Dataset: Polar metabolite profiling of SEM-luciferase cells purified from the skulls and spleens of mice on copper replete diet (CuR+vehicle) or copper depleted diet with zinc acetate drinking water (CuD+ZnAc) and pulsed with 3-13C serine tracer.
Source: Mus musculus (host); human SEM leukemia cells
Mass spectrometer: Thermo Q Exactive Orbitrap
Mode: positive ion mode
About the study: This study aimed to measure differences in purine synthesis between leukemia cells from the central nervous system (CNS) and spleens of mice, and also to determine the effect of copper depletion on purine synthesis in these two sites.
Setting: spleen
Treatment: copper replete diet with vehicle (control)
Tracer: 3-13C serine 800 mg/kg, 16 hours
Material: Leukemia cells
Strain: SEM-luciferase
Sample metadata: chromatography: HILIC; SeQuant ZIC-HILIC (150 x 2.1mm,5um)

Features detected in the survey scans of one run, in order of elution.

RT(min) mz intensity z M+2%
4.49 337.017 1.2e6 - -
4.49 98.984 5.4e5 - -
4.49 140.010 5.2e5 - -
4.49 168.011 3.5e5 - -
4.49 752.483 2.4e5 - -
4.49 186.075 2.0e5 - -
4.49 147.076 2.0e5 - -
4.49 136.075 1.9e5 - -
4.49 811.635 1.9e5 - -
4.49 267.076 1.9e5 - -
4.49 300.109 1.6e5 - -
4.49 334.099 1.6e5 - -
4.49 151.096 1.4e5 - -
4.50 192.086 1.1e6 - -
4.50 205.119 6.8e5 - -
4.50 332.133 5.2e5 - -
4.50 204.045 4.7e5 - -
4.50 127.015 4.3e5 - -
4.50 420.127 3.3e5 - -
4.50 227.099 2.4e5 - -
4.50 134.108 2.2e5 - -
4.50 269.099 1.8e5 - -
4.50 721.560 1.7e5 - -
4.52 76.075 1.0e6 - -
4.52 204.197 4.3e5 - -
4.52 167.081 3.7e5 - -
4.52 161.037 3.4e5 - -
4.52 543.998 3.3e5 - -
4.52 831.429 3.1e5 - -
4.52 217.094 3.0e5 - -
4.52 417.175 2.7e5 - -
4.52 794.516 2.7e5 - -
4.52 223.031 2.6e5 - -
4.52 250.068 2.5e5 - -
4.52 266.080 2.2e5 - -
4.52 403.096 1.9e5 - -
4.52 489.332 1.9e5 - -
4.52 206.064 1.9e5 - -
4.52 702.503 1.9e5 - -
4.52 182.190 1.6e5 - -
4.52 186.148 1.3e5 - -
4.54 118.080 1.6e6 - -
4.54 528.040 1.0e6 - -
4.54 434.910 9.4e5 - -
4.54 138.115 9.1e5 - -
4.54 744.520 6.2e5 - -
4.54 90.547 3.4e5 - -
4.54 577.380 2.8e5 - -
4.54 111.055 2.6e5 - -
4.54 753.529 2.5e5 - -
4.54 254.102 2.4e5 - -
4.54 204.139 2.3e5 - -
4.54 506.224 2.0e5 - -
4.54 338.020 2.0e5 - -
4.54 571.993 1.9e5 - -
4.54 129.065 1.7e5 - -
4.54 841.920 1.6e5 - -
4.54 521.301 1.6e5 - -
4.54 461.180 1.6e5 - -
4.54 740.430 1.4e5 - -
4.54 87.175 1.3e5 - -
4.56 268.096 1.1e6 - -
4.56 119.084 1.1e6 - -
4.56 560.012 8.8e5 - -
4.56 194.084 8.6e5 - -
4.56 239.144 7.1e5 - -
4.56 227.136 4.4e5 - -
4.56 845.410 4.1e5 - -
4.56 364.971 3.5e5 - -
4.56 202.179 3.0e5 - -
4.56 237.101 2.6e5 - -
4.56 310.099 2.5e5 - -
4.56 358.351 2.4e5 - -
4.56 208.168 2.4e5 - -
4.56 284.089 2.0e5 - -
4.56 472.246 1.8e5 - -
4.56 143.081 1.8e5 - -
4.56 192.064 1.6e5 - -
4.56 123.080 1.5e5 - -
4.58 87.099 1.1e6 - -
4.58 476.277 5.8e5 - -
4.58 769.525 5.2e5 - -
4.58 288.207 3.8e5 - -
4.58 652.376 3.8e5 - -
4.58 177.057 3.2e5 - -
4.58 570.423 3.1e5 - -
4.58 319.007 2.7e5 - -
4.58 621.406 2.4e5 - -
4.58 452.903 2.4e5 - -
4.58 567.029 2.4e5 - -
4.58 533.353 2.4e5 - -
4.58 158.190 2.3e5 - -
4.58 142.086 2.1e5 - -
4.58 159.157 2.0e5 - -
4.58 149.063 1.8e5 - -
4.58 192.158 1.5e5 - -
4.58 796.511 1.5e5 - -
4.58 90.658 1.3e5 - -
4.60 746.534 3.8e5 - -
4.60 283.028 3.5e5 - -
4.60 198.148 3.1e5 - -
4.60 251.179 2.6e5 - -
4.62 255.037 7.2e5 - -
4.62 118.097 6.2e5 - -
4.62 193.154 3.6e5 - -
4.62 118.070 3.6e5 - -
4.62 131.081 3.1e5 - -
4.62 239.098 2.9e5 - -
4.62 350.994 2.7e5 - -
4.62 261.123 2.3e5 - -
4.62 658.475 2.2e5 - -
4.62 151.097 1.8e5 - -
4.62 156.076 1.7e5 - -
4.62 90.659 1.6e5 - -
4.62 811.635 1.3e5 - -
4.64 85.076 1.2e6 - -
4.64 112.086 8.6e5 - -
4.64 101.070 7.8e5 - -
4.64 195.122 7.8e5 - -
4.64 73.076 6.3e5 - -
4.64 814.431 5.1e5 - -
4.64 122.071 4.6e5 - -
4.64 303.064 3.7e5 - -
4.64 516.268 3.2e5 - -
4.64 561.015 2.9e5 - -
4.64 291.060 2.6e5 - -
4.64 410.918 2.5e5 - -
4.64 127.086 2.3e5 - -
4.64 117.946 1.8e5 - -
4.64 168.157 1.7e5 - -
4.66 269.080 7.8e5 - -
4.66 432.255 7.6e5 - -
4.66 119.092 4.8e5 - -
4.66 85.028 3.6e5 - -
4.66 830.537 2.1e5 - -
4.66 796.553 2.0e5 - -
4.66 84.063 1.5e5 - -
4.66 527.401 1.5e5 - -
4.68 245.059 1.2e6 - -
4.68 132.097 5.5e5 - -
4.68 413.119 2.3e5 - -
4.68 170.117 2.1e5 - -
4.69 118.079 7.9e5 - -
4.69 388.234 6.3e5 - -
4.69 830.426 4.6e5 - -
4.69 90.546 2.9e5 - -
4.69 767.508 2.9e5 - -
4.69 512.382 2.1e5 - -
4.69 155.081 2.0e5 - -
4.71 708.455 5.1e5 - -
4.71 256.169 2.1e5 - -
4.71 280.153 1.9e5 - -
4.71 356.263 1.8e5 - -
4.73 231.093 3.6e5 - -
4.73 264.072 3.2e5 - -
4.73 396.177 2.7e5 - -
4.73 89.070 1.8e5 - -
4.73 245.188 1.7e5 - -
4.73 89.115 1.5e5 - -
4.73 244.148 1.4e5 - -
4.75 140.068 8.6e5 - -
4.75 466.878 3.0e5 - -
4.77 118.065 5.5e5 - -
4.77 192.137 2.2e5 - -
4.77 91.713 1.9e5 - -
4.77 95.060 1.2e5 - -
4.79 118.094 8.6e5 - -
4.79 207.015 2.9e5 - -
4.79 109.101 1.9e5 - -
4.79 380.318 1.9e5 - -
4.79 91.714 1.9e5 - -
4.79 276.171 1.4e5 - -
4.81 118.051 1.5e6 - -
4.81 267.187 2.1e5 - -
4.81 358.351 2.1e5 - -
4.81 246.063 1.7e5 - -
4.81 285.048 1.5e5 - -
4.81 256.221 1.3e5 - -
4.81 87.175 1.1e5 - -
4.83 118.121 1.6e6 - -
4.83 118.076 8.4e5 - -
4.83 844.407 7.8e5 - -
4.83 830.876 3.4e5 - -
4.83 424.340 2.3e5 - -
4.83 512.382 2.2e5 - -
4.83 832.553 2.0e5 - -
4.83 193.001 1.9e5 - -
4.83 353.308 1.7e5 - -
4.83 846.411 1.6e5 - -
4.83 155.106 1.5e5 - -
4.83 256.257 1.3e5 - -
4.83 84.620 1.0e5 - -
4.85 118.093 1.2e6 - -
4.85 200.175 1.2e6 1 -
4.85 438.353 5.5e5 - -
4.85 118.098 5.1e5 - -
4.85 118.101 4.8e5 - -
4.85 118.109 3.1e5 - -
4.85 151.056 2.7e5 - -
4.85 157.133 2.3e5 - -
4.85 815.434 2.2e5 - -
4.85 237.101 1.8e5 - -
4.85 247.082 1.7e5 - -
4.85 461.180 1.7e5 - -
4.85 180.101 1.6e5 - -
4.87 118.073 5.0e5 - -
4.87 278.151 2.0e5 - -
4.87 227.099 1.9e5 - -
4.87 290.259 1.8e5 - -
4.87 192.158 1.5e5 - -
4.87 302.184 1.2e5 - -
4.89 477.921 2.8e5 - -
4.89 368.406 2.1e5 - -
4.89 156.149 2.0e5 - -
4.89 297.123 1.7e5 - -
4.89 72.049 1.4e5 - -
4.90 450.907 1.5e6 - -
4.90 204.131 2.8e5 - -
4.90 633.007 2.5e5 - -
4.90 417.175 2.0e5 - -
4.90 858.401 1.9e5 - -
4.90 87.026 1.5e5 - -
4.90 445.309 1.2e5 - -
4.92 159.091 1.2e6 - -
4.92 205.105 2.3e5 - -
4.92 117.057 2.0e5 - -
4.92 140.044 1.7e5 - -
4.92 189.067 1.6e5 - -
4.92 191.142 1.4e5 - -
4.94 216.131 1.3e6 - -
4.94 150.064 3.2e5 - -
4.94 143.072 2.8e5 - -
4.94 231.166 1.9e5 - -
4.94 149.059 1.5e5 - -
4.94 215.127 1.3e5 - -
4.96 135.027 4.9e5 - -
4.96 206.092 2.3e5 - -
4.96 601.034 2.0e5 - -
4.96 172.106 1.5e5 - -
4.96 119.068 1.2e5 - -
4.98 142.064 1.8e5 - -
4.98 294.106 1.5e5 - -
4.98 158.081 1.2e5 - -
4.98 244.148 1.2e5 - -
5.00 144.080 1.2e6 1 -
5.00 101.070 1.2e6 - -
5.00 155.068 7.1e5 - -
5.00 134.035 5.9e5 - -
5.00 170.059 5.8e5 - -
5.00 132.080 5.5e5 - -
5.00 129.104 4.4e5 - -
5.00 166.052 3.9e5 - -
5.00 151.096 3.0e5 - -
5.00 188.062 2.8e5 - -
5.00 204.111 2.6e5 - -
5.00 155.081 2.2e5 - -
5.00 202.107 2.1e5 - -
5.00 208.168 2.0e5 - -
5.00 168.011 1.8e5 - -
5.00 95.060 1.6e5 - -
5.00 240.191 1.1e5 - -
5.02 118.065 1.1e6 - -
5.02 118.082 9.5e5 - -
5.02 119.083 8.0e5 - -
5.02 109.063 6.5e5 - -
5.02 151.057 2.9e5 - -
5.02 136.021 2.7e5 - -
5.02 147.063 2.4e5 - -
5.02 157.071 1.5e5 - -
5.02 166.107 1.4e5 - -
5.02 709.458 1.4e5 - -
5.02 502.213 1.3e5 - -
5.02 184.096 1.1e5 - -
5.04 199.107 1.3e6 - -
5.04 158.067 5.9e5 - -
5.04 118.050 3.5e5 - -
5.04 188.061 2.7e5 - -
5.04 204.111 2.2e5 - -
5.04 650.434 2.1e5 - -
5.04 203.061 1.5e5 - -
5.04 213.158 1.3e5 - -
5.04 747.540 1.3e5 - -
5.04 355.323 1.1e5 - -
5.06 150.064 3.0e5 - -
5.06 403.096 1.9e5 - -
5.06 431.359 1.8e5 - -
5.06 160.075 1.6e5 - -
5.06 267.188 1.6e5 - -
5.06 426.346 1.4e5 - -
5.06 115.054 1.3e5 - -
5.06 130.061 1.3e5 - -
5.06 362.140 1.3e5 - -
5.06 435.912 1.1e5 - -
5.06 444.282 1.0e5 - -
5.06 190.070 9.7e4 - -
5.08 204.131 4.6e5 - -
5.08 152.062 2.0e5 - -
5.08 835.573 1.4e5 - -
5.08 200.183 1.4e5 - -
5.08 371.209 9.8e4 - -
5.10 203.102 9.1e5 - -
5.10 204.113 1.3e5 - -
5.10 276.171 1.1e5 - -
5.10 151.064 1.1e5 - -
5.12 237.191 6.3e5 - -
5.12 350.289 1.7e5 - -
5.12 138.091 1.6e5 - -
5.12 142.049 1.3e5 - -
5.13 170.117 2.4e5 - -
5.13 381.152 1.3e5 - -
5.13 242.207 1.1e5 - -
5.13 174.184 1.1e5 - -
5.15 112.086 5.8e5 - -
5.15 73.076 3.5e5 - -
5.15 136.086 2.6e5 - -
5.15 186.095 1.4e5 - -
5.15 155.106 1.3e5 - -
5.17 795.577 1.1e5 - -
5.19 157.169 5.3e5 - -
5.19 774.567 1.2e5 - -
5.19 152.034 1.1e5 - -
5.21 204.131 4.3e5 - -
5.21 234.144 1.4e5 - -
5.23 138.054 9.1e5 - -
5.23 244.073 1.3e5 - -
5.23 245.188 1.3e5 - -
5.23 571.993 9.6e4 - -
5.25 222.094 1.6e6 1 -
5.25 516.004 7.2e5 1 -
5.25 413.955 1.7e5 - -
5.25 371.209 1.5e5 - -
5.27 204.085 8.8e5 - -
5.27 244.087 6.8e5 1 -
5.27 186.075 4.7e5 - -
5.27 306.087 2.1e5 - -
5.27 269.203 1.3e5 - -
5.27 137.065 1.2e5 - -
5.27 745.524 1.1e5 - -
5.27 250.068 1.1e5 - -
5.27 258.162 1.0e5 - -
5.29 357.233 1.9e5 - -
5.29 256.098 1.9e5 - -
5.29 188.127 1.6e5 - -
5.29 175.109 1.2e5 - -
5.29 421.313 1.1e5 - -
5.29 419.090 1.0e5 - -
5.31 238.195 1.1e5 - -
5.31 556.408 1.1e5 - -
5.33 72.044 3.6e5 - -
5.33 203.137 2.0e5 - -
5.33 228.228 1.5e5 - -
5.33 350.141 1.1e5 - -
5.33 911.982 1.1e5 - -
5.35 234.144 1.3e5 - -
5.35 150.112 1.3e5 - -
5.35 190.107 9.9e4 - -
5.36 143.081 7.5e5 - -
5.36 84.044 5.7e5 - -
5.36 90.055 5.0e5 - -
5.36 547.975 3.6e5 - -
5.36 74.060 3.3e5 - -
5.36 158.117 1.9e5 - -
5.36 280.153 1.4e5 - -
5.36 196.096 1.3e5 - -
5.36 130.163 1.3e5 - -
5.36 792.572 1.0e5 - -
5.38 141.065 9.9e5 - -
5.38 224.110 4.9e5 - -
5.38 414.012 1.3e5 - -
5.38 751.378 1.2e5 - -
5.40 159.076 5.9e5 - -
5.40 138.076 2.7e5 - -
5.40 528.369 1.3e5 - -
5.40 752.374 1.2e5 - -
5.40 436.906 1.2e5 - -
5.40 299.150 1.1e5 - -
5.40 215.064 1.1e5 - -
5.40 256.221 9.9e4 - -
5.42 119.081 3.4e5 - -
5.42 232.077 1.3e5 - -
5.42 305.145 1.1e5 - -
5.44 118.081 3.2e5 - -
5.44 275.080 3.2e5 - -
5.44 294.072 2.7e5 - -
5.44 276.062 2.4e5 - -
5.44 201.086 2.4e5 - -
5.44 149.099 2.3e5 - -
5.44 155.081 1.6e5 - -
5.44 189.086 1.6e5 - -
5.44 171.076 1.3e5 - -
5.44 152.081 1.0e5 - -
5.46 198.086 3.3e5 - -
5.46 134.081 1.5e5 - -
5.46 130.153 1.4e5 - -
5.48 750.375 2.0e5 - -
5.48 146.044 1.4e5 - -
5.50 262.084 1.2e5 - -
5.50 163.132 1.0e5 - -
5.50 174.075 1.0e5 - -
5.52 192.049 8.6e5 - -
